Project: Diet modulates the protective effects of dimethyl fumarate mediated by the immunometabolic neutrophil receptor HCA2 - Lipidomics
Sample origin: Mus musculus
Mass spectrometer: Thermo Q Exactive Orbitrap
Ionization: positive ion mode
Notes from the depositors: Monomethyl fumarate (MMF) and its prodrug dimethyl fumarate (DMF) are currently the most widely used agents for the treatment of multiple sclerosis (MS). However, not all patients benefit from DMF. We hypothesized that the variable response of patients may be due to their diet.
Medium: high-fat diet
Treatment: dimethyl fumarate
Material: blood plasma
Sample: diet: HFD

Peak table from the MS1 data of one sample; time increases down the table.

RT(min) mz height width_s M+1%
19.67 649.518 4.2e6 29 62
19.67 1797.485 3.4e6 10 127
19.67 1696.443 3.2e6 10 -
19.67 839.649 2.7e6 10 -
19.67 1771.469 1.6e6 15 155
19.67 1130.690 1.4e6 10 -
19.67 859.748 1.3e6 10 -
19.67 975.794 1.1e6 10 -
19.67 891.664 7.2e5 10 -
19.71 575.502 9.3e6 12 57
19.71 920.692 6.5e6 10 70
19.71 1873.516 5.8e6 12 -
19.71 495.439 4.9e6 12 37
19.71 991.712 4.5e6 12 56
19.71 1020.797 4.1e6 12 68
19.71 1624.366 3.7e6 12 97
19.71 1012.806 2.6e6 10 70
19.71 1929.494 1.8e6 12 -
19.71 920.619 1.7e6 10 -
19.71 1620.412 1.7e6 10 -
19.71 925.627 1.2e6 10 -
19.71 1043.726 1.2e6 10 53
19.71 673.518 1.1e6 10 -
19.71 861.693 7.9e5 17 53
19.71 984.685 6.7e5 13 -
19.75 1747.472 5.5e6 11 91
19.75 1650.379 4.8e6 11 105
19.75 863.690 2.2e6 11 -
19.75 1002.759 2.2e6 26 -
19.79 1702.406 1.1e7 15 113
19.79 827.711 7.5e6 11 44
19.79 1773.488 6.0e6 11 130
19.79 1676.395 6.0e6 8 -
19.79 891.681 4.8e6 8 72
19.79 1697.453 4.4e6 13 91
19.79 865.665 2.6e6 11 -
19.79 1079.671 1.1e6 22 -
19.79 830.722 1.1e6 30 -
19.84 1723.468 6.6e6 18 117
19.84 913.775 2.1e6 22 -
19.84 871.845 2.1e6 22 -
19.84 545.455 9.6e5 21 -
19.89 571.471 3.3e6 14 42
19.89 780.707 1.0e6 17 62
19.94 908.767 1.1e7 19 74
19.94 937.794 1.0e7 14 -
19.94 1022.816 7.5e6 14 61
19.94 1001.753 4.3e6 22 -
19.94 1105.685 3.4e6 11 60
19.94 914.776 2.5e6 17 71
19.94 1173.673 1.8e6 14 -
19.94 888.765 1.7e6 11 68
19.94 1797.432 1.7e6 8 -
19.98 1241.665 9.1e5 17 -
20.03 1799.506 8.6e6 19 118
20.03 832.737 7.3e6 11 61
20.03 967.714 6.8e6 14 70
20.03 1880.486 5.5e6 11 139
20.03 988.807 5.3e6 14 56
20.03 1875.537 4.7e6 11 119
20.03 647.502 4.5e6 8 -
20.03 806.722 3.9e6 14 52
20.03 987.812 3.7e6 11 -
20.03 1854.464 3.0e6 34 111
20.03 1019.729 2.5e6 14 -
20.03 1849.517 1.7e6 17 142
20.07 913.724 1.0e6 19 -
20.12 890.728 5.7e6 8 -
20.12 1075.913 4.9e6 19 59
20.12 561.487 3.3e6 11 -
20.12 1742.443 2.2e6 14 118
20.12 1792.457 1.4e6 14 -
20.12 837.694 1.1e6 11 -
20.16 934.783 6.0e6 21 61
20.16 651.533 4.4e6 21 58
20.21 896.678 1.1e7 11 65
20.21 943.712 9.3e6 11 69
20.21 964.810 8.5e6 13 58
20.21 963.810 6.1e6 13 -
20.21 1853.545 6.0e6 11 -
20.21 1858.499 5.9e6 22 101
20.21 897.700 5.9e6 11 -
20.21 1883.505 5.8e6 19 72
20.21 1878.552 5.4e6 8 59
20.21 995.728 4.7e6 11 73
20.21 960.799 3.9e6 13 62
20.21 1049.896 3.1e6 19 84
20.21 627.526 3.0e6 19 -
20.21 1131.703 2.1e6 11 -
20.21 956.771 2.0e6 16 -
20.25 768.707 9.8e6 13 59
20.25 1704.426 6.6e6 8 146
20.25 799.678 6.2e6 8 -
20.25 1855.564 2.7e6 27 -
20.25 1024.882 6.5e5 14 -
20.30 1725.488 1.0e7 8 117
20.30 523.471 7.5e6 11 -
20.30 829.728 7.4e6 11 -
20.30 1649.455 4.9e6 8 107
20.38 915.797 4.1e6 13 -
20.38 971.729 3.8e6 22 -
20.38 945.715 3.6e6 21 75
20.43 1830.556 1.1e7 13 -
20.43 939.812 1.1e7 13 -
20.43 940.808 1.0e7 13 31
20.43 649.518 4.9e6 16 68
20.43 837.732 3.2e6 16 -
20.43 921.717 2.1e6 19 -
20.43 1107.703 1.8e6 22 -
20.43 969.823 1.7e6 16 -
20.51 893.700 5.0e6 18 76
20.51 808.739 4.4e6 11 59
20.51 980.773 4.4e6 16 -
20.51 1856.570 2.5e6 16 -
20.51 782.723 2.5e6 11 -
20.51 1861.519 2.5e6 21 -
20.56 651.534 1.0e7 11 44
20.56 936.799 7.4e6 24 -
20.56 561.487 5.1e6 8 -
20.56 1005.788 4.9e6 11 -
20.56 587.503 3.2e6 8 -
20.56 1748.484 3.2e6 8 -
20.56 962.817 2.3e6 30 -
20.56 537.487 2.0e6 13 -
20.56 654.552 1.8e6 11 -
20.61 891.741 1.0e7 11 56
20.61 966.823 5.5e6 11 -
20.61 965.828 5.4e6 11 -
20.61 1862.536 5.1e6 11 126
20.61 1857.579 5.0e6 11 104
20.61 909.779 4.4e6 11 -
20.61 997.742 2.9e6 11 -
20.61 1795.555 2.1e6 16 -
20.61 590.522 2.0e6 11 -
20.65 1077.928 8.7e6 19 73
20.65 1026.847 8.6e6 14 77
20.65 1051.914 7.9e6 16 59
20.65 981.785 7.6e6 16 -
20.65 1767.531 5.7e6 19 119
20.65 1793.548 2.6e6 11 -
20.70 827.711 8.7e6 13 -
20.70 1730.524 6.9e6 8 -
20.74 901.898 1.1e7 16 -
20.74 796.737 1.0e7 13 48
20.79 916.810 9.6e6 11 -
20.79 1679.503 7.6e6 13 114
20.79 895.718 4.2e6 16 87
20.79 1684.461 2.7e6 13 121
20.83 941.830 1.0e7 24 64
20.83 629.549 8.1e6 13 -
20.83 882.747 8.1e6 13 -
20.83 1713.480 3.8e6 8 -
20.83 947.725 3.8e6 13 -
20.87 1814.531 1.1e7 14 119
20.87 627.534 9.6e6 19 51
20.87 921.729 5.1e6 19 72
20.87 1003.847 4.3e6 32 -
20.87 1028.859 4.3e6 24 -
20.87 973.741 4.1e6 16 64
20.92 938.817 1.1e7 16 -
20.92 909.792 7.8e6 11 -
20.92 653.551 5.6e6 14 -
20.92 688.602 4.3e6 11 -
20.92 1835.592 4.2e6 16 116
20.92 1745.545 3.8e6 24 -
20.92 1842.558 3.0e6 14 -
20.92 655.562 8.8e5 19 -
20.97 983.802 7.7e6 11 -
20.97 810.755 7.3e6 14 55
20.97 589.518 6.5e6 11 -
20.97 591.534 4.2e6 11 -
20.97 964.833 3.3e6 27 88
21.01 702.618 1.1e7 11 55
21.01 1004.861 6.9e6 14 79
21.01 381.351 5.3e6 11 25
21.01 920.775 5.2e6 11 -
21.01 1065.933 4.7e6 14 80
21.01 617.550 2.5e6 16 -
21.01 565.518 2.2e6 30 -
21.01 967.846 2.1e6 19 73
21.01 1030.877 1.7e6 16 -
21.01 946.788 1.3e6 14 -
21.01 846.753 1.1e6 14 -
21.06 1604.356 9.6e6 11 113
21.06 1601.407 7.8e6 8 -
21.06 1812.601 3.9e6 17 -
21.06 632.633 2.4e6 11 52
21.06 1753.522 1.6e6 11 -
21.11 877.716 1.0e7 14 -
21.11 859.773 8.9e6 14 59
21.11 903.913 6.4e6 11 -
21.11 1818.566 4.8e6 11 120
21.11 897.732 4.3e6 14 -
21.11 949.747 3.7e6 11 -
21.11 975.762 3.5e6 14 50
21.11 896.772 3.5e6 33 59
21.11 923.747 3.2e6 16 91
21.15 885.791 1.1e7 11 -
21.15 1079.945 6.8e6 19 63
21.15 944.840 4.8e6 14 -
